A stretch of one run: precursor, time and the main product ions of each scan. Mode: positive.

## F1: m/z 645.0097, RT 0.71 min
mzs = [155.0275, 185.0750, 261.1013, 374.0667, 382.0328, 398.0195, 398.9738, 401.0455, 406.0614, 426.8716, 435.2676, 442.9612, 448.0141, 461.9630, 463.1772, 467.0255, 487.3784, 491.0622, 537.0127, 562.5488, 590.5123, 636.7354, 642.0246, 642.9142, 643.1622, 643.2599, 645.0103]
intensities = [51, 36, 55, 47, 68, 49, 34, 57, 51, 55, 34, 51, 40, 42, 38, 34, 79, 66, 45, 49, 57, 30, 30, 36, 34, 34, 100]

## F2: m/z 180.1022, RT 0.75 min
mzs = [74.9538, 92.0580, 120.0495, 121.0230, 133.0756, 144.0775, 148.0203, 149.0831, 157.9744, 162.0934, 177.0966, 178.0414, 180.1036]
intensities = [7, 8, 4, 7, 6, 13, 9, 8, 6, 5, 8, 8, 100]

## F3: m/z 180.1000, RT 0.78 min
mzs = [100.0734, 103.0388, 107.0489, 111.9636, 142.0637, 144.0777, 147.0291, 161.0203, 178.1196, 180.1010]
intensities = [5, 7, 7, 6, 5, 6, 8, 7, 10, 100]

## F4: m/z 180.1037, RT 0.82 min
mzs = [84.9589, 120.0518, 121.0515, 126.0901, 129.9780, 133.0482, 135.0546, 144.0833, 147.0121, 161.0516, 180.1020]
intensities = [7, 7, 8, 9, 8, 9, 5, 9, 11, 6, 100]

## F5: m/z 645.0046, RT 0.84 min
mzs = [283.1569, 319.1533, 344.9488, 355.0433, 371.8987, 377.1163, 391.3783, 405.0995, 421.2368, 446.1080, 457.4920, 469.1124, 478.9341, 551.4680, 581.5264, 591.2092, 594.0408, 622.0195, 643.2405]
intensities = [26, 35, 49, 36, 30, 24, 22, 26, 34, 35, 59, 26, 32, 51, 55, 53, 35, 36, 100]

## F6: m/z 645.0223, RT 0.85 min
mzs = [167.0447, 173.0503, 258.9645, 261.0947, 332.1479, 374.0433, 400.9375, 405.7948, 414.2077, 462.8575, 506.9214, 536.0138, 582.8889, 584.8801, 604.8746, 609.1089, 643.2203, 643.2604, 645.0197]
intensities = [31, 33, 24, 28, 32, 24, 36, 36, 28, 28, 24, 28, 29, 37, 24, 32, 79, 73, 100]

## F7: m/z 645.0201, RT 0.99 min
mzs = [183.9972, 329.9250, 346.9699, 369.0105, 391.4539, 423.1656, 452.7513, 533.6067, 547.1175, 563.7875, 643.2378]
intensities = [35, 17, 21, 17, 28, 17, 21, 21, 28, 19, 100]

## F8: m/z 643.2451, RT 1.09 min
mzs = [157.0076, 217.0461, 243.0839, 313.0054, 323.8394, 326.8093, 330.0971, 331.1229, 337.2194, 354.0032, 360.9041, 364.0937, 380.3122, 387.0129, 420.9887, 423.1527, 424.1523, 435.9711, 444.9856, 493.4772, 504.0110, 504.6663, 508.0721, 542.9692, 543.1967, 555.2282, 584.2423, 641.1082, 643.2482]
intensities = [16, 22, 18, 24, 18, 16, 19, 40, 22, 22, 22, 19, 23, 18, 19, 19, 21, 18, 18, 20, 21, 22, 38, 17, 13, 18, 17, 26, 100]

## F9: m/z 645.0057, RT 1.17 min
mzs = [175.0174, 230.9079, 261.1081, 278.0144, 332.9412, 359.2010, 375.1216, 413.0188, 424.1513, 532.0788, 534.9719, 535.1660, 556.1324, 571.8509, 583.2635, 606.0145, 623.2604, 643.2311, 645.0100]
intensities = [17, 27, 25, 19, 30, 23, 26, 21, 32, 13, 21, 21, 23, 27, 19, 15, 19, 46, 100]

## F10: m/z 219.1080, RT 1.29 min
mzs = [90.0548, 100.0748, 125.9894, 166.9852, 172.9545, 176.9532, 184.0927, 200.0855, 201.1152, 202.1109, 215.0221, 217.1039, 219.1094]
intensities = [85, 17, 15, 17, 33, 16, 19, 18, 23, 14, 26, 46, 100]

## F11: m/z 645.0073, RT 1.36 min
mzs = [234.0232, 240.0358, 328.9611, 365.0828, 386.0753, 409.0222, 411.9478, 424.1401, 431.1830, 471.0094, 488.0212, 514.9774, 517.8362, 534.5118, 535.8064, 567.9005, 615.3914, 615.4929, 642.1735, 642.2733, 643.2402, 645.0154]
intensities = [26, 34, 25, 18, 23, 16, 22, 21, 16, 19, 24, 24, 15, 19, 19, 18, 19, 17, 33, 27, 56, 100]

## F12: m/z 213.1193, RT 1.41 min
mzs = [84.9598, 89.0603, 95.0115, 133.0901, 144.0642, 162.0093, 177.1066, 183.9152, 193.9221, 195.1220, 196.1289, 213.1232]
intensities = [7, 22, 7, 5, 7, 8, 10, 7, 8, 100, 11, 23]

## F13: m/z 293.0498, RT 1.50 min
mzs = [81.0317, 127.0648, 133.0173, 137.0575, 165.0130, 175.0438, 177.0452, 178.0434, 195.0556, 201.9328, 220.2669, 223.0541, 228.1460, 242.8626, 247.0427, 249.0310, 265.0565, 275.1400, 277.1480, 283.0613, 291.2731]
intensities = [7, 11, 19, 10, 7, 13, 10, 8, 26, 8, 11, 8, 9, 7, 14, 9, 100, 7, 11, 9, 15]

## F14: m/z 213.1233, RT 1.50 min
mzs = [84.9575, 89.0599, 107.0608, 109.0998, 133.0831, 147.0885, 149.9398, 151.0767, 151.1005, 167.9406, 189.9997, 195.1209, 196.1296, 213.1260]
intensities = [10, 23, 7, 8, 6, 7, 10, 5, 11, 7, 6, 100, 8, 16]

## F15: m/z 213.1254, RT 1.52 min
mzs = [89.0571, 107.0687, 130.0852, 133.0851, 137.1041, 143.9943, 145.0725, 151.0981, 154.0310, 157.0720, 162.0118, 165.0999, 177.1180, 195.1226, 196.1237, 213.1217]
intensities = [22, 6, 6, 21, 4, 11, 5, 13, 10, 6, 11, 4, 6, 100, 20, 30]

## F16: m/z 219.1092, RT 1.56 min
mzs = [137.0402, 147.0912, 149.9395, 167.0174, 177.0086, 194.9456, 198.0576, 200.1339, 209.0280, 212.9665, 217.1070, 219.1088]
intensities = [25, 19, 17, 13, 58, 11, 22, 18, 15, 21, 100, 70]

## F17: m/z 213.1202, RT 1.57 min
mzs = [89.0569, 120.0736, 123.0798, 125.9856, 130.0851, 131.9286, 133.0853, 143.9869, 145.0782, 177.1023, 190.9843, 195.1229, 201.9260, 204.9460, 213.1190]
intensities = [17, 8, 7, 10, 7, 7, 11, 6, 8, 12, 5, 100, 7, 8, 32]

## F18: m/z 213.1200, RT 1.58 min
mzs = [84.9585, 89.0608, 90.0647, 107.0703, 125.9806, 126.0651, 130.0836, 130.9298, 132.9019, 133.0838, 144.0062, 150.0902, 160.0986, 177.1019, 177.9747, 178.1039, 195.0834, 195.1221, 196.0207, 196.1221, 197.1239]
intensities = [3, 10, 3, 4, 3, 4, 3, 4, 4, 5, 5, 4, 3, 8, 6, 3, 9, 100, 4, 11, 3]

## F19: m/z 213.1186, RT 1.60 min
mzs = [84.9576, 89.0570, 90.0618, 125.8294, 125.9857, 133.0831, 137.0395, 143.9974, 146.0780, 151.9678, 162.0080, 166.1060, 166.9910, 172.9602, 177.0783, 195.1227, 196.1234]
intensities = [11, 5, 6, 9, 12, 16, 6, 6, 5, 5, 12, 7, 5, 5, 7, 100, 6]

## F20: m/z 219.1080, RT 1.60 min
mzs = [177.0059, 184.9567, 197.9960, 214.9902, 217.1062, 219.1095]
intensities = [11, 10, 11, 11, 100, 40]

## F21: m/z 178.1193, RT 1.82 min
mzs = [91.0540, 119.0472, 121.0331, 161.0638, 162.1162, 167.9831, 178.1225]
intensities = [7, 14, 10, 9, 6, 12, 100]

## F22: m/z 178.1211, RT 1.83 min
mzs = [91.0519, 96.9379, 119.0467, 125.0165, 127.1090, 157.0359, 167.0215, 178.1211]
intensities = [5, 5, 24, 6, 5, 5, 8, 100]

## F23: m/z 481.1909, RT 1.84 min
mzs = [80.9484, 180.0996, 194.0803, 224.8917, 241.0478, 252.9874, 262.0041, 286.9592, 297.2211, 310.9732, 318.1996, 323.0700, 356.0904, 357.8369, 371.1028, 401.1347, 405.0936, 420.0734, 425.0161, 428.9095, 439.1952, 441.7890, 444.0799, 445.1822, 479.1065, 479.1707, 481.1913]
intensities = [5, 5, 7, 5, 6, 5, 7, 6, 8, 6, 9, 6, 6, 9, 4, 6, 6, 6, 6, 6, 7, 4, 10, 6, 6, 5, 100]

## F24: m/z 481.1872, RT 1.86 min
mzs = [159.9460, 161.0600, 177.0528, 217.1224, 229.1009, 243.2931, 244.1556, 257.0212, 257.1091, 263.0918, 278.1174, 289.9993, 301.1204, 304.9740, 319.1400, 322.8799, 330.9918, 331.1861, 346.1334, 367.0091, 380.0221, 405.0441, 406.1097, 414.8352, 421.0120, 426.0311, 427.0830, 434.1176, 460.2020, 461.2059, 462.1581, 479.2456, 481.1879]
intensities = [4, 4, 4, 4, 5, 6, 3, 4, 5, 3, 6, 5, 5, 4, 4, 5, 6, 4, 4, 3, 7, 5, 3, 6, 4, 4, 8, 5, 4, 7, 4, 5, 100]

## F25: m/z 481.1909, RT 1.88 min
mzs = [203.0524, 209.0046, 213.1102, 225.0927, 235.0592, 253.1122, 257.1215, 262.0147, 265.1224, 267.1213, 295.0127, 301.1177, 317.0647, 320.9941, 321.1185, 325.0335, 363.0576, 366.0754, 415.0314, 462.9258, 479.1878, 481.1876]
intensities = [7, 5, 5, 8, 6, 7, 4, 4, 7, 6, 4, 7, 4, 6, 8, 10, 4, 7, 4, 4, 8, 100]

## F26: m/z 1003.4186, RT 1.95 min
mzs = [97.0266, 113.0551, 143.0718, 144.0746, 155.0672, 183.0889, 185.0850, 186.0887, 203.0689, 203.0898, 221.0508, 221.1033, 222.1020, 252.9704, 263.0516, 279.1390, 280.1440, 383.1556, 384.1560, 390.0514, 402.1703, 441.1932, 442.2022, 545.2072, 564.8533, 592.5637, 603.2586, 620.0529, 644.2498, 723.0838, 765.3134, 766.3174, 863.4585, 864.7349, 938.3663, 954.6510]
intensities = [12, 13, 73, 32, 17, 18, 23, 8, 8, 44, 9, 100, 32, 12, 9, 14, 14, 60, 13, 9, 12, 29, 30, 10, 9, 9, 16, 8, 10, 8, 9, 10, 10, 11, 11, 9]

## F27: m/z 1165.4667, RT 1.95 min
mzs = [97.0289, 113.0588, 143.0689, 144.0764, 145.0427, 163.0592, 173.0789, 185.0815, 203.0921, 221.1016, 266.9188, 303.1041, 325.1093, 383.1542, 383.2292, 392.1458, 397.0639, 439.2264, 442.1878, 451.0290, 452.1931, 456.4546, 481.1824, 487.1710, 497.0963, 545.2104, 603.2547, 697.9468, 707.2704, 717.0679, 749.3847, 794.6096, 870.1126, 986.4347, 1025.1409, 1110.7578]
intensities = [16, 8, 91, 10, 8, 18, 8, 21, 97, 100, 8, 8, 21, 22, 11, 7, 9, 7, 7, 10, 12, 9, 9, 12, 7, 32, 21, 7, 8, 7, 9, 10, 7, 15, 10, 7]

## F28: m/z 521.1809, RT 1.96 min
mzs = [129.0559, 143.0734, 148.0379, 175.0302, 182.9929, 185.0766, 188.0575, 219.0220, 229.0536, 240.0691, 267.0536, 275.0324, 281.0627, 287.0695, 298.0201, 301.0874, 301.1270, 302.0777, 309.0816, 321.0963, 322.1090, 330.1064, 333.0655, 337.2140, 356.2083, 374.0572, 402.0556, 402.0882, 411.1348, 417.0711, 423.0226, 460.9240, 473.5746, 512.1526, 519.2064, 521.1830]
intensities = [6, 5, 7, 6, 5, 5, 5, 8, 5, 6, 5, 5, 6, 5, 6, 10, 7, 5, 5, 8, 7, 5, 7, 7, 5, 5, 7, 8, 8, 6, 5, 7, 5, 5, 8, 100]

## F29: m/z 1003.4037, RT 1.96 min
mzs = [85.0305, 113.0615, 143.0703, 144.0720, 145.0522, 163.0599, 179.0848, 185.0849, 186.0886, 203.0916, 221.1018, 222.1041, 242.1172, 279.1418, 335.0392, 383.1535, 384.1617, 401.1696, 441.1943, 442.2041, 483.1258, 489.1712, 501.9487, 584.9647, 603.1790, 603.2501, 673.1787, 721.0173, 815.1036, 820.8170, 847.6816, 857.8463, 865.3175, 877.8469, 888.8097, 899.3046]
intensities = [8, 17, 79, 9, 7, 13, 8, 20, 15, 77, 100, 12, 6, 16, 5, 44, 16, 6, 19, 13, 6, 8, 6, 7, 6, 20, 6, 6, 6, 6, 6, 6, 6, 8, 6, 6]

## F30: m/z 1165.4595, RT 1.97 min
mzs = [103.1081, 127.0406, 143.0700, 144.0697, 145.0522, 163.0595, 185.0794, 203.0914, 204.0964, 213.0560, 221.1009, 240.0767, 383.1568, 384.1573, 385.1697, 441.1905, 441.2154, 481.1878, 545.2114, 546.2133, 603.2432, 605.2571, 624.6930, 707.2587, 724.9026, 748.0289, 765.2995, 864.2147, 866.5877, 927.3524, 945.3557, 948.5105, 957.4305, 988.4102, 1053.8044, 1147.4984]
intensities = [8, 16, 69, 9, 13, 13, 20, 100, 10, 10, 82, 8, 48, 19, 10, 14, 14, 9, 20, 11, 33, 13, 8, 9, 7, 8, 12, 10, 7, 8, 8, 9, 8, 8, 9, 9]

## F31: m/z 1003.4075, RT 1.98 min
mzs = [85.0270, 127.0370, 143.0695, 145.0504, 163.0597, 185.0795, 203.0903, 204.0981, 221.1030, 222.1065, 234.0593, 245.1021, 279.1376, 301.0727, 325.1042, 383.1541, 384.1577, 386.1644, 401.1649, 403.1836, 441.1963, 494.1037, 545.2216, 603.2443, 621.2686, 627.2092, 662.3151, 754.1510, 767.2863, 781.0934, 823.3438, 851.5761, 867.4941, 875.3170, 938.2748, 1003.4127]
intensities = [7, 14, 35, 11, 3, 21, 57, 10, 100, 8, 3, 4, 5, 4, 6, 51, 9, 4, 8, 5, 28, 3, 8, 22, 4, 4, 4, 3, 3, 4, 8, 3, 3, 3, 5, 4]

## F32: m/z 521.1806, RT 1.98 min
mzs = [83.0535, 127.0397, 139.0333, 154.0356, 166.1172, 210.8954, 213.0751, 235.0512, 236.0506, 237.1559, 240.0759, 249.0792, 261.0229, 265.0764, 288.0193, 291.2704, 291.9581, 292.0855, 299.7381, 301.0818, 301.1474, 302.0984, 309.9533, 312.0941, 314.9865, 321.1043, 331.2200, 355.0934, 362.9669, 410.1395, 411.1562, 438.0222, 481.1334, 512.6718, 519.1658, 521.1803]
intensities = [7, 7, 7, 8, 9, 5, 8, 6, 5, 7, 22, 9, 8, 9, 8, 6, 6, 8, 9, 6, 6, 5, 6, 7, 7, 22, 9, 6, 6, 6, 12, 7, 8, 8, 7, 100]

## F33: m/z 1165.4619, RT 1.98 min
mzs = [97.0261, 103.0410, 109.0306, 127.0371, 143.0703, 144.0737, 145.0428, 163.0604, 185.0819, 203.0944, 204.0949, 221.1026, 222.0971, 280.1477, 325.1111, 331.0641, 383.1057, 383.1530, 384.1709, 423.4165, 441.1957, 446.9921, 473.1247, 542.2078, 545.2057, 546.2143, 599.0724, 603.2035, 603.2516, 604.2524, 605.4562, 765.2846, 798.1781, 985.4161, 1033.8844, 1148.4666]
intensities = [13, 6, 8, 7, 79, 11, 9, 9, 32, 45, 10, 100, 9, 5, 21, 7, 6, 26, 6, 8, 19, 5, 6, 7, 21, 6, 6, 7, 22, 17, 7, 12, 6, 11, 5, 8]

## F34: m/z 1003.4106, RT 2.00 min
mzs = [85.0310, 97.0272, 127.0404, 131.0713, 143.0722, 145.0510, 155.0715, 163.0603, 185.0771, 203.0904, 204.0953, 221.0996, 222.1072, 229.0628, 279.1399, 308.1171, 325.1112, 345.1359, 368.1549, 383.1549, 384.1613, 385.1544, 441.1972, 442.2100, 446.0873, 506.1797, 538.0219, 602.1805, 603.2527, 793.8103, 833.7054, 857.1714, 863.3499, 874.8436, 890.1037, 893.2855]
intensities = [6, 7, 7, 5, 58, 6, 5, 8, 19, 73, 5, 100, 25, 6, 12, 6, 8, 5, 5, 46, 13, 5, 32, 6, 5, 4, 4, 4, 12, 6, 6, 5, 5, 5, 6, 5]

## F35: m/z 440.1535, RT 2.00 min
mzs = [97.0297, 127.0388, 148.0398, 173.0570, 175.0293, 188.0480, 192.9549, 194.0428, 196.0854, 204.0645, 216.1214, 230.0681, 237.1357, 240.0758, 260.8936, 269.0585, 277.0469, 282.0872, 291.0902, 292.0020, 310.0302, 317.0780, 330.1025, 331.1093, 335.0346, 337.0621, 340.1642, 359.1339, 363.1410, 376.2073, 419.2227, 422.1111, 425.1075, 431.1401, 437.0328, 440.1581]
intensities = [9, 10, 10, 9, 8, 9, 12, 9, 7, 10, 7, 7, 10, 8, 9, 7, 10, 13, 7, 9, 6, 9, 13, 6, 6, 7, 8, 8, 7, 10, 9, 7, 11, 7, 9, 100]

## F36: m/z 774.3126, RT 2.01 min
mzs = [97.0266, 98.0319, 103.0371, 117.0553, 128.1416, 141.0488, 143.0693, 144.0733, 145.0503, 167.0618, 173.0134, 185.0848, 186.0824, 203.0909, 204.0951, 221.1034, 229.0620, 253.0523, 268.0921, 298.0718, 331.0249, 356.1164, 360.4302, 377.1001, 383.1521, 384.1671, 391.7885, 397.8746, 407.0927, 407.1481, 523.1874, 542.5699, 545.1873, 603.1919, 603.2285, 708.1828]
intensities = [24, 9, 8, 17, 8, 7, 86, 8, 12, 7, 7, 18, 15, 88, 9, 100, 7, 8, 7, 8, 7, 9, 7, 9, 24, 13, 11, 10, 8, 9, 9, 9, 10, 9, 10, 12]

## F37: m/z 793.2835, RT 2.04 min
mzs = [85.0261, 127.0340, 143.0711, 145.0504, 163.0565, 211.0515, 212.7706, 217.0375, 218.0416, 221.1075, 225.0767, 241.0685, 292.0791, 310.1038, 320.0845, 321.1054, 323.1039, 346.1228, 355.0536, 402.1385, 405.1469, 412.1443, 421.1076, 440.1269, 481.1235, 493.0261, 512.6733, 554.1783, 562.0886, 572.1989, 593.2194, 602.2121, 605.2075, 645.1827, 703.2363, 793.2827]
intensities = [8, 7, 14, 14, 7, 11, 9, 8, 13, 11, 12, 12, 12, 10, 8, 15, 9, 8, 9, 11, 8, 12, 8, 8, 12, 8, 11, 7, 10, 7, 12, 10, 10, 8, 7, 100]

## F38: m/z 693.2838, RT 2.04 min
mzs = [85.0288, 97.0281, 113.0611, 127.0352, 139.0784, 143.0090, 143.0700, 143.1196, 144.0725, 145.0490, 155.0436, 155.0687, 173.0794, 185.0799, 187.0910, 202.0490, 203.0283, 203.0906, 204.0903, 217.0723, 221.1015, 222.1050, 231.0654, 257.0226, 272.8680, 279.1431, 327.1999, 383.0726, 383.1547, 384.1712, 441.1873, 442.2300, 443.1727, 478.1831, 521.1784, 557.0659]
intensities = [14, 31, 19, 32, 8, 8, 88, 9, 16, 23, 8, 11, 14, 55, 8, 10, 10, 89, 11, 10, 100, 11, 8, 11, 10, 24, 8, 9, 16, 12, 17, 12, 10, 14, 18, 11]

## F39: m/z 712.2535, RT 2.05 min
mzs = [97.0621, 99.0480, 117.0554, 143.0720, 145.0477, 155.0673, 170.9970, 199.0326, 216.0594, 225.0414, 243.0856, 247.0548, 259.0486, 261.0430, 269.0956, 283.0273, 292.0754, 298.0431, 301.0857, 321.1024, 322.1086, 336.1093, 346.1030, 373.0951, 383.1551, 411.1290, 423.1868, 431.1505, 440.1611, 440.6623, 440.7977, 512.6918, 521.1779, 602.0352, 701.2197, 712.2559]
intensities = [6, 9, 7, 6, 8, 6, 7, 7, 9, 6, 7, 9, 16, 8, 6, 6, 8, 8, 12, 25, 8, 9, 13, 6, 10, 6, 7, 12, 6, 7, 7, 11, 22, 7, 7, 100]

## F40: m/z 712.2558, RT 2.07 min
mzs = [85.0259, 127.0368, 139.0733, 143.0690, 160.0557, 190.9979, 200.9940, 220.0611, 240.0770, 249.0831, 261.0493, 271.0576, 283.0746, 301.0902, 319.0681, 321.1036, 330.1035, 337.0824, 403.0938, 411.1258, 431.1592, 431.6559, 443.1928, 472.2394, 481.1345, 492.1694, 512.1738, 512.6827, 521.1830, 522.1902, 541.2219, 575.0835, 604.2325, 678.8220, 701.2142, 712.2598]
intensities = [10, 8, 5, 7, 6, 6, 5, 5, 10, 7, 6, 5, 8, 7, 7, 34, 11, 5, 9, 7, 7, 9, 7, 5, 8, 9, 12, 7, 10, 7, 6, 6, 6, 6, 7, 100]

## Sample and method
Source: Homo sapiens
Instrument: maXis impact HD
This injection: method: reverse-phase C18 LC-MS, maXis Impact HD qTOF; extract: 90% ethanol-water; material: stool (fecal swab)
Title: American Gut Phase 1 - Metabolomics
